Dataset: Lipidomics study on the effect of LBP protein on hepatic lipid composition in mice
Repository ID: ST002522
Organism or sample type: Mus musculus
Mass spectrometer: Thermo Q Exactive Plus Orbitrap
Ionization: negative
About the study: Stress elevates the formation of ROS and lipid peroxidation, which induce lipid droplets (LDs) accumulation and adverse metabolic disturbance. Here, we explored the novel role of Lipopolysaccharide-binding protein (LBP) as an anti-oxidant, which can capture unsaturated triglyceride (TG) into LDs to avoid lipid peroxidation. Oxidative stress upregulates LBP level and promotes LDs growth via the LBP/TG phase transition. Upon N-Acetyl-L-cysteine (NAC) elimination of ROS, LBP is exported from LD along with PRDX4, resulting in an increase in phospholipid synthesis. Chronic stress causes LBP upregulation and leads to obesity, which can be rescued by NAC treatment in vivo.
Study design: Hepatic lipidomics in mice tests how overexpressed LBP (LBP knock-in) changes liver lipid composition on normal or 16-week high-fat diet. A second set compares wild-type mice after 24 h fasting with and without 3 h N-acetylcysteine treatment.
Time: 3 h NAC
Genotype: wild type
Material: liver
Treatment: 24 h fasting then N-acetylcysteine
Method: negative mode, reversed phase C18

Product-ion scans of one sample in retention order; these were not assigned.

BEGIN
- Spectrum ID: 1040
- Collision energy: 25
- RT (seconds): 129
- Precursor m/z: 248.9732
peak_mz|Rel. Int.
248.973|100
151.026|1
END

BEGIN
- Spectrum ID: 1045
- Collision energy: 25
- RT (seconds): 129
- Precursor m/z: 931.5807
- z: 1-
peak_mz|Rel. Int.
478.294|100
281.249|86
452.278|85
255.233|67
196.037|12
214.048|4
END

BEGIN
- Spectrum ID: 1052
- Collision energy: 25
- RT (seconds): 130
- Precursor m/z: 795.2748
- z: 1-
peak_mz|Rel. Int.
115.920|100
158.975|66
100.932|8
452.279|8
255.233|6
END

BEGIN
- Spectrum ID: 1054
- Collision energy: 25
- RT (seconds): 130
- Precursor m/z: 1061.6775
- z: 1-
peak_mz|Rel. Int.
506.325|100
480.310|97
281.248|39
255.232|34
566.348|9
540.331|6
224.069|5
END

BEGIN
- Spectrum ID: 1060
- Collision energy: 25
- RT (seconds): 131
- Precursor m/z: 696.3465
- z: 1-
peak_mz|Rel. Int.
452.278|100
255.233|75
174.955|16
196.038|7
301.233|6
END

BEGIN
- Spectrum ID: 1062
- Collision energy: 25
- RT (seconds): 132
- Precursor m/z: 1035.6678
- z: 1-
peak_mz|Rel. Int.
480.309|100
255.233|36
540.331|6
END

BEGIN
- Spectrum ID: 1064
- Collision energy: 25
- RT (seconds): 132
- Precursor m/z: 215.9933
peak_mz|Rel. Int.
215.993|100
144.009|1
END

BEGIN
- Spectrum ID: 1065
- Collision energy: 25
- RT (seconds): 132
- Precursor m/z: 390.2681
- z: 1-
peak_mz|Rel. Int.
390.268|100
202.928|1
301.218|1
229.803|1
372.398|1
168.053|1
172.042|1
107.949|1
END

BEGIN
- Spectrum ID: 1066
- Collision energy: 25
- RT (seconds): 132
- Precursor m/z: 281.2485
peak_mz|Rel. Int.
281.248|100
281.176|1
281.140|1
END

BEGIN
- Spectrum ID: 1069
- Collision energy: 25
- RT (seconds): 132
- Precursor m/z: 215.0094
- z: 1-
peak_mz|Rel. Int.
215.009|100
215.128|1
215.058|1
214.960|1
215.048|1
END

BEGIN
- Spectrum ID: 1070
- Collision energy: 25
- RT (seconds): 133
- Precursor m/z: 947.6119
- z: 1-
peak_mz|Rel. Int.
452.278|100
255.233|73
196.038|6
END

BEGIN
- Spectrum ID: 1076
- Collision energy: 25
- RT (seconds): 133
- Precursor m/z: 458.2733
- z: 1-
peak_mz|Rel. Int.
458.273|100
148.043|60
410.269|11
226.879|8
301.212|6
301.246|5
281.248|4
138.866|3
END

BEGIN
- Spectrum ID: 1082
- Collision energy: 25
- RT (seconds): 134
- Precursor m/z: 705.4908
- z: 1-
peak_mz|Rel. Int.
705.491|100
327.232|27
283.242|12
303.232|8
229.199|4
301.215|3
328.236|2
362.203|2
93.885|2
END

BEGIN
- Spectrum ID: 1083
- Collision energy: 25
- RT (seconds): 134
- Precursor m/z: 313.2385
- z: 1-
peak_mz|Rel. Int.
313.238|100
75.008|80
255.234|33
269.213|15
301.212|12
295.227|8
END

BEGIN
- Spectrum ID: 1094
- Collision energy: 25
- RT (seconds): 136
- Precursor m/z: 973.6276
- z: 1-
peak_mz|Rel. Int.
478.294|100
281.248|78
452.278|20
255.233|16
196.037|8
END

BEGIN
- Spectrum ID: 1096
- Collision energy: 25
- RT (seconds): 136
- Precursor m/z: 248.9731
peak_mz|Rel. Int.
248.973|100
151.025|1
END

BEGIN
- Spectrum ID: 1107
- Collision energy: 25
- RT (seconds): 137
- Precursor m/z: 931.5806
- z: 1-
peak_mz|Rel. Int.
478.294|100
452.278|79
281.248|78
255.233|67
196.037|13
436.283|8
301.228|5
END

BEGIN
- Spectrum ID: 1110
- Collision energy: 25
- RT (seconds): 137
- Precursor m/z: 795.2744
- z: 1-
peak_mz|Rel. Int.
115.920|100
158.975|64
100.933|8
226.944|8
END

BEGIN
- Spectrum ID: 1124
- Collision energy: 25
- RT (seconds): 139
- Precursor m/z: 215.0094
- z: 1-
peak_mz|Rel. Int.
215.009|100
215.058|1
215.128|1
215.048|1
214.961|1
END

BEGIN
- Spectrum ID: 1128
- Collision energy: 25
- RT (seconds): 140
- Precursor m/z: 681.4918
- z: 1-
peak_mz|Rel. Int.
681.492|100
279.233|43
303.233|27
259.241|3
653.305|3
304.237|2
478.290|2
168.059|2
264.021|2
421.187|2
144.903|2
671.363|2
229.811|2
END

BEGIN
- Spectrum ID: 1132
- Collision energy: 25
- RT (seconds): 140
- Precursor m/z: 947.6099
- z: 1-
peak_mz|Rel. Int.
452.279|100
255.233|73
301.226|15
234.851|5
643.742|4
130.872|4
END

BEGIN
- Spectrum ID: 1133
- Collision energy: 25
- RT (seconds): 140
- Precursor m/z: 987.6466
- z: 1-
peak_mz|Rel. Int.
478.294|100
281.249|84
196.037|7
END

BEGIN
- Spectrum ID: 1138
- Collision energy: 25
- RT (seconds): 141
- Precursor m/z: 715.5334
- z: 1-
peak_mz|Rel. Int.
279.233|100
715.535|6
280.236|4
END

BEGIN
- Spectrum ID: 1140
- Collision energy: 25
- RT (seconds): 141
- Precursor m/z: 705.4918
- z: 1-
peak_mz|Rel. Int.
705.493|100
301.226|25
327.234|18
303.232|17
168.043|11
568.246|10
200.839|9
326.157|9
END

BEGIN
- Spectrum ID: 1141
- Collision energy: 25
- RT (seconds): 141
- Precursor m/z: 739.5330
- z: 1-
peak_mz|Rel. Int.
279.233|100
303.233|62
739.533|9
301.215|8
304.235|6
303.194|5
174.955|4
END

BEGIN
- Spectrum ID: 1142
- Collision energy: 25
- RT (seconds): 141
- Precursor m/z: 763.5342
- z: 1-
peak_mz|Rel. Int.
279.233|100
327.233|20
303.234|12
301.206|12
301.240|9
283.242|8
603.100|7
462.540|7
211.818|7
474.115|6
END

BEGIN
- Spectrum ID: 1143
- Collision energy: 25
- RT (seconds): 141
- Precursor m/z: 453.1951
peak_mz|Rel. Int.
256.236|100
255.233|34
172.954|30
115.920|23
116.928|21
196.037|10
99.925|8
453.197|7
END

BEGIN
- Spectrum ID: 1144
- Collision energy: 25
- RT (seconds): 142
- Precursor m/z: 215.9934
peak_mz|Rel. Int.
215.993|100
144.008|2
END

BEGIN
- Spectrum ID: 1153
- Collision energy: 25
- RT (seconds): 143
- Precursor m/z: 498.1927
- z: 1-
peak_mz|Rel. Int.
190.964|100
425.162|62
381.174|61
115.920|46
301.221|36
116.928|28
99.925|28
498.188|27
436.191|23
144.923|21
453.195|20
155.952|19
172.955|17
146.974|15
END

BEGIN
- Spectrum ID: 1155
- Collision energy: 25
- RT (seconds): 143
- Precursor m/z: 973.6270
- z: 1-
peak_mz|Rel. Int.
478.293|100
281.248|83
452.276|17
255.233|10
196.038|6
301.218|5
479.056|4
110.963|4
END

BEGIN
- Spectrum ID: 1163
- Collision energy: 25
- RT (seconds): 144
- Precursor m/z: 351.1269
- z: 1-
peak_mz|Rel. Int.
351.127|100
116.927|35
99.925|29
115.920|15
307.136|3
88.039|3
347.096|3
100.932|2
339.128|2
333.117|2
END

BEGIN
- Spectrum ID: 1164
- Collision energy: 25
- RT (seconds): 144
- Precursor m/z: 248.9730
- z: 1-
peak_mz|Rel. Int.
248.973|100
112.985|2
END

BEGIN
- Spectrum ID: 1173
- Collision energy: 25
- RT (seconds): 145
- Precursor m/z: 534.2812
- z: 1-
peak_mz|Rel. Int.
466.294|100
269.249|99
196.037|8
END

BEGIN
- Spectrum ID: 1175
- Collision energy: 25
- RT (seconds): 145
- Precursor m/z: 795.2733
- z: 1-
peak_mz|Rel. Int.
115.920|100
158.974|58
301.211|11
134.071|9
677.889|9
219.977|9
END

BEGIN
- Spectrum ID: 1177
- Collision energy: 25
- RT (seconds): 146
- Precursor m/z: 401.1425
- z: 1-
peak_mz|Rel. Int.
99.925|100
401.143|84
115.920|58
116.928|48
397.112|12
253.017|9
100.932|7
383.132|7
266.026|5
END

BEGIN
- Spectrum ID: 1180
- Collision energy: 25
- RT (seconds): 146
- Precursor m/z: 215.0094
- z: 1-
peak_mz|Rel. Int.
215.009|100
215.128|1
214.960|1
215.058|1
215.048|1
END

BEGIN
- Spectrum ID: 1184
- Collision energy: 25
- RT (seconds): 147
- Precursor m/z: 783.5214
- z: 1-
peak_mz|Rel. Int.
279.233|100
715.535|27
END

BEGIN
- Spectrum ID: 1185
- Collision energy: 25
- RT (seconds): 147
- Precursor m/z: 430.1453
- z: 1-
peak_mz|Rel. Int.
99.925|100
228.044|40
301.212|37
115.919|34
430.144|31
116.927|31
402.180|24
END

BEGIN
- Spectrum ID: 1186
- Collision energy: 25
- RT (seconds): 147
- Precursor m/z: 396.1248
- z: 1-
peak_mz|Rel. Int.
351.127|100
99.925|91
115.920|55
301.221|40
266.298|26
144.905|25
168.057|25
206.259|22
144.923|22
129.979|22
355.407|22
172.138|22
END

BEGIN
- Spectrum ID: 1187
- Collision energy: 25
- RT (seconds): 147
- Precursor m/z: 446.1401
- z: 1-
peak_mz|Rel. Int.
115.920|100
99.925|94
401.143|44
144.923|36
116.928|15
100.933|7
229.105|7
301.204|5
168.052|5
179.821|4
END

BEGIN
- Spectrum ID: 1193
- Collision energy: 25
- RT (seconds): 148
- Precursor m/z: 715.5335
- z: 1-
peak_mz|Rel. Int.
279.233|100
715.534|12
280.236|5
END

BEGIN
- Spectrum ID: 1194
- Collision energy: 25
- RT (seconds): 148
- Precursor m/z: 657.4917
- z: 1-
peak_mz|Rel. Int.
657.493|100
279.233|68
280.236|3
END

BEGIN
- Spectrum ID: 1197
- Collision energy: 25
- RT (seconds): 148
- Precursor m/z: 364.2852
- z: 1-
peak_mz|Rel. Int.
364.286|100
102.055|55
301.225|10
203.929|5
303.836|4
286.961|4
END

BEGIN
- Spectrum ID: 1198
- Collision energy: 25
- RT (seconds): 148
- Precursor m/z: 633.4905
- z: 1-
peak_mz|Rel. Int.
279.233|100
633.495|78
301.222|18
117.035|15
537.315|6
594.015|6
352.392|5
END

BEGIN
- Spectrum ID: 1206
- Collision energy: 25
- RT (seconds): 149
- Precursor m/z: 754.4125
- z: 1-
peak_mz|Rel. Int.
99.925|100
401.144|59
172.954|59
115.920|59
117.935|49
116.928|45
301.235|43
453.194|38
141.936|24
301.199|21
517.121|20
198.013|18
292.079|17
429.271|17
END

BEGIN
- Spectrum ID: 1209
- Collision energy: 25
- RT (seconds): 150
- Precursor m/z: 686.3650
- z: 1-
peak_mz|Rel. Int.
686.366|100
384.140|90
99.924|59
417.138|26
115.920|26
301.221|26
116.927|22
398.120|16
269.251|15
466.295|15
399.124|13
349.129|12
335.739|12
105.053|11
END

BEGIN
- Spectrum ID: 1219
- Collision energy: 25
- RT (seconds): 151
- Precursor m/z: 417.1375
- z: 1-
peak_mz|Rel. Int.
115.920|100
417.139|83
99.925|38
116.928|36
399.128|30
255.233|22
349.127|22
269.249|17
228.225|14
301.230|13
381.118|12
281.247|11
151.025|9
297.739|8
END

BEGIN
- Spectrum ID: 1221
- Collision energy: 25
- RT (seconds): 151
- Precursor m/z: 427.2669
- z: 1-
peak_mz|Rel. Int.
116.070|100
314.114|80
197.233|78
314.767|70
END

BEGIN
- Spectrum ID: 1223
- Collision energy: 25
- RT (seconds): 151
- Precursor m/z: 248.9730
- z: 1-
peak_mz|Rel. Int.
248.973|100
112.985|3
END

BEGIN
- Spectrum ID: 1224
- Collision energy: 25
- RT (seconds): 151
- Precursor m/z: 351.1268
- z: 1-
peak_mz|Rel. Int.
351.127|100
116.928|31
99.925|25
115.920|14
307.137|3
347.094|3
301.230|2
306.334|2
278.746|2
144.911|2
155.116|2
131.167|2
140.913|2
END

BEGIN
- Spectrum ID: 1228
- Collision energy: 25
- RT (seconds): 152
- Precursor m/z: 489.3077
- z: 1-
peak_mz|Rel. Int.
489.313|100
243.113|23
295.264|21
281.249|18
342.244|17
283.110|14
301.224|8
226.822|8
241.098|7
226.848|6
99.925|4
323.262|4
151.024|4
115.920|3
END

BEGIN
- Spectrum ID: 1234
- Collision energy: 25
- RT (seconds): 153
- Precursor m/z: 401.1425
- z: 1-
peak_mz|Rel. Int.
99.925|100
401.142|84
115.920|54
116.927|48
397.112|12
100.932|10
383.133|8
253.017|8
266.024|5
END

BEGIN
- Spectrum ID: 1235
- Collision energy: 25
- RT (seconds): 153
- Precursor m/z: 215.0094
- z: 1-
peak_mz|Rel. Int.
215.009|100
215.127|1
214.960|1
215.048|1
215.057|1
END

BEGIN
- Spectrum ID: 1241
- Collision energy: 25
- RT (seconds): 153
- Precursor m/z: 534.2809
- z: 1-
peak_mz|Rel. Int.
269.248|100
466.293|93
309.280|13
226.995|11
301.232|6
196.037|5
269.215|5
226.971|5
END

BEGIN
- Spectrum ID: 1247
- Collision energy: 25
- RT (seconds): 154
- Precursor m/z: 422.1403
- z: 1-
peak_mz|Rel. Int.
115.920|100
99.925|87
377.143|84
144.922|35
116.927|22
301.221|9
100.932|6
391.123|5
END

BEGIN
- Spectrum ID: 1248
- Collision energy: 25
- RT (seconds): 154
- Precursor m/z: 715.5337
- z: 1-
peak_mz|Rel. Int.
279.233|100
715.533|20
280.236|5
END

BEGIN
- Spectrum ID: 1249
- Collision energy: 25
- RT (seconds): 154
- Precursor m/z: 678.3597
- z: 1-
peak_mz|Rel. Int.
377.142|100
401.142|64
99.925|38
115.920|28
116.927|24
391.123|7
373.113|6
397.112|5
END

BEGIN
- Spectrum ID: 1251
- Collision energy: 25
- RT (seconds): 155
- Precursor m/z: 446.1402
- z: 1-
peak_mz|Rel. Int.
115.920|100
99.925|99
401.142|46
144.923|34
378.147|25
116.928|18
301.210|14
100.933|12
301.242|11
110.943|10
400.462|9
163.989|8
283.980|8
END

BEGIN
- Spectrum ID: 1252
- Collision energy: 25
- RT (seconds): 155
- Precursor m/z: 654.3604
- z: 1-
peak_mz|Rel. Int.
377.142|100
99.925|13
116.928|11
115.920|9
391.123|6
373.111|4
END

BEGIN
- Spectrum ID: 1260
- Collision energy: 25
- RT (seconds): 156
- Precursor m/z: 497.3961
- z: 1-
peak_mz|Rel. Int.
170.118|100
280.264|38
301.233|27
END

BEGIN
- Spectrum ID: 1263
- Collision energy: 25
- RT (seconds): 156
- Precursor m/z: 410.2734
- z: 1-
peak_mz|Rel. Int.
410.277|100
148.043|32
362.270|18
227.956|9
304.266|7
318.282|7
301.235|6
109.971|4
321.861|4
105.112|4
END

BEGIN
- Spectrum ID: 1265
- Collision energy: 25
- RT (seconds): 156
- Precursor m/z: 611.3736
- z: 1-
peak_mz|Rel. Int.
115.920|100
158.975|98
100.932|11
390.364|8
407.175|8
549.013|8
550.950|7
END

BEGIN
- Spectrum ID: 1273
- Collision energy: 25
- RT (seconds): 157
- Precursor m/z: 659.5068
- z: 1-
peak_mz|Rel. Int.
659.507|100
279.232|66
117.035|19
301.218|9
279.198|5
280.235|5
468.656|3
END

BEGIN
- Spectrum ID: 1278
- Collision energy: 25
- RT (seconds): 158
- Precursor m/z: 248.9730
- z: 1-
peak_mz|Rel. Int.
248.973|100
112.985|3
END

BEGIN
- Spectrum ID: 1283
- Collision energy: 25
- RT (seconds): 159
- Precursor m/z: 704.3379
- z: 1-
peak_mz|Rel. Int.
112.985|100
180.972|10
END

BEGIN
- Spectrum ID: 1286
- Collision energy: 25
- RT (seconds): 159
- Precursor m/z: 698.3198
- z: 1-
peak_mz|Rel. Int.
174.955|100
146.960|23
301.211|4
END

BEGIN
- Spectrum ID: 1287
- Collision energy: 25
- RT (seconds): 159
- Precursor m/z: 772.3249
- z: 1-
peak_mz|Rel. Int.
112.985|100
180.972|13
248.960|7
178.049|4
479.782|4
END

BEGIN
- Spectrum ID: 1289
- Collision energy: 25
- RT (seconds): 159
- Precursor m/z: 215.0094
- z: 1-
peak_mz|Rel. Int.
215.009|100
215.127|1
215.059|1
214.961|1
215.048|1
214.970|1
END

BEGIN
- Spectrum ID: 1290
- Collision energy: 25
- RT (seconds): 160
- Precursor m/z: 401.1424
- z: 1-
peak_mz|Rel. Int.
99.925|100
401.143|85
115.920|62
116.927|58
397.112|16
383.131|9
253.017|8
227.260|7
301.222|5
235.006|5
100.933|5
359.066|4
END

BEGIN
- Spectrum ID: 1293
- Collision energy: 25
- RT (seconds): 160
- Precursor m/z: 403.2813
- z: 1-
peak_mz|Rel. Int.
99.925|100
116.071|79
228.800|54
301.218|51
269.249|46
255.234|43
101.923|40
398.657|37
164.959|33
114.913|30
END

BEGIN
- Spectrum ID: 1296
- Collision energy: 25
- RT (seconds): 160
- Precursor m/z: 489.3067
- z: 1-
peak_mz|Rel. Int.
489.314|100
295.264|47
281.249|38
243.114|14
283.111|11
461.181|10
342.244|10
227.136|9
151.025|8
210.949|8
323.260|7
301.224|7
241.096|6
196.037|5
END

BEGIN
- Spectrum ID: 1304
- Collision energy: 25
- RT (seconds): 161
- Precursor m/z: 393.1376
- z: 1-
peak_mz|Rel. Int.
393.139|100
115.919|34
116.927|17
301.210|16
375.125|16
389.105|10
99.925|10
361.146|9
301.246|9
302.834|7
118.907|6
151.869|6
164.129|5
115.911|5
END

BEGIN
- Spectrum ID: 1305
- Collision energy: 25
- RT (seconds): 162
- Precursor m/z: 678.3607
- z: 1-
peak_mz|Rel. Int.
377.142|100
401.142|52
99.925|29
301.226|22
115.920|19
116.927|17
570.561|11
545.986|11
492.398|10
136.852|10
445.213|9
281.250|9
END

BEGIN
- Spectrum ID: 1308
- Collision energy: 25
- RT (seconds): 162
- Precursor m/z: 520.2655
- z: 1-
peak_mz|Rel. Int.
452.279|100
255.232|81
295.264|39
301.225|38
152.995|27
433.237|17
105.937|11
191.971|9
END

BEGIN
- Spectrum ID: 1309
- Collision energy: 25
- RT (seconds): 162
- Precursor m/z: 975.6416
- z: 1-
peak_mz|Rel. Int.
452.278|100
255.233|77
179.890|6
196.037|6
341.147|5
168.051|5
224.772|5
344.010|5
END

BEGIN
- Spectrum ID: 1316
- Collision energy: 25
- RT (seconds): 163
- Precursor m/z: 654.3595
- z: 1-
peak_mz|Rel. Int.
377.143|100
116.927|13
99.925|12
115.920|8
391.122|7
227.226|5
END

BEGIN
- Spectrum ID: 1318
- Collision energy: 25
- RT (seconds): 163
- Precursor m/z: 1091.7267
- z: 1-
peak_mz|Rel. Int.
508.341|100
283.264|37
568.363|7
END

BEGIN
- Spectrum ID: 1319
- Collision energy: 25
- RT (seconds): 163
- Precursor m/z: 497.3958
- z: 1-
peak_mz|Rel. Int.
170.118|100
301.216|73
280.265|31
426.887|17
153.072|17
255.233|16
END

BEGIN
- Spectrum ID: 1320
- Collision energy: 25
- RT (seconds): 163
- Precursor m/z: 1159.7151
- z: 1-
peak_mz|Rel. Int.
112.985|100
508.340|25
283.265|8
END

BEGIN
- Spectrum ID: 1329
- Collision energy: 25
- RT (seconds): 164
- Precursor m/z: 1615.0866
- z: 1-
peak_mz|Rel. Int.
508.341|100
283.264|34
568.360|12
END

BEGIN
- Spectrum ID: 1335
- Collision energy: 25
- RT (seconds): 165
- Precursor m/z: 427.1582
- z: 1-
peak_mz|Rel. Int.
115.920|100
99.925|89
427.158|74
116.928|39
423.127|13
100.932|12
409.147|11
239.001|6
164.071|5
220.991|4
END

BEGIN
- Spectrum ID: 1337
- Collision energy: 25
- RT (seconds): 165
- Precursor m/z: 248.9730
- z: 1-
peak_mz|Rel. Int.
248.973|100
249.035|1
249.186|1
249.150|1
END

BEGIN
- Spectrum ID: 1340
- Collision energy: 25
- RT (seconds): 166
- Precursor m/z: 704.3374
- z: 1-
peak_mz|Rel. Int.
112.985|100
377.143|21
180.972|10
427.161|9
99.925|6
115.920|6
116.928|4
END

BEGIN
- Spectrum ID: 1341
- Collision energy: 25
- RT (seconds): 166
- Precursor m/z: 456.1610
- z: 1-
peak_mz|Rel. Int.
99.925|100
115.920|42
116.928|30
301.237|18
301.200|17
456.161|12
313.257|9
168.070|9
195.948|8
END

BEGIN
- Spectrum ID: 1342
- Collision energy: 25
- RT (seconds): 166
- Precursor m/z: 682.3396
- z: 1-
peak_mz|Rel. Int.
158.975|100
115.920|76
100.933|8
130.983|8
457.966|6
634.708|6
147.848|6
END

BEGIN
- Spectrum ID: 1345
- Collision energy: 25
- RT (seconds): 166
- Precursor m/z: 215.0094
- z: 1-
peak_mz|Rel. Int.
215.009|100
215.128|1
214.961|1
215.059|1
215.048|1
214.970|1
END

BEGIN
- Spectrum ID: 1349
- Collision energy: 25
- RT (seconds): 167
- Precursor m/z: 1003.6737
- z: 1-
peak_mz|Rel. Int.
480.309|100
283.264|79
196.037|6
END

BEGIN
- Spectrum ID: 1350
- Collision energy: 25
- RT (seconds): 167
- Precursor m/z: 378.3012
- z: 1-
peak_mz|Rel. Int.
378.301|100
116.071|39
99.925|11
301.218|4
334.312|2
END

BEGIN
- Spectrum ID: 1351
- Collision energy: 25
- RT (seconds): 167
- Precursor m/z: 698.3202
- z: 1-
peak_mz|Rel. Int.
174.955|100
146.960|22
END

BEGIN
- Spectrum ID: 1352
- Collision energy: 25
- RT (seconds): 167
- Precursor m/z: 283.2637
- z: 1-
peak_mz|Rel. Int.
265.180|100
107.085|50
END

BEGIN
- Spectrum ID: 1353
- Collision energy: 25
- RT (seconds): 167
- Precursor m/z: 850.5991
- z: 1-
peak_mz|Rel. Int.
508.341|100
327.233|95
283.268|84
790.533|15
255.233|10
224.070|7
93.011|6
END
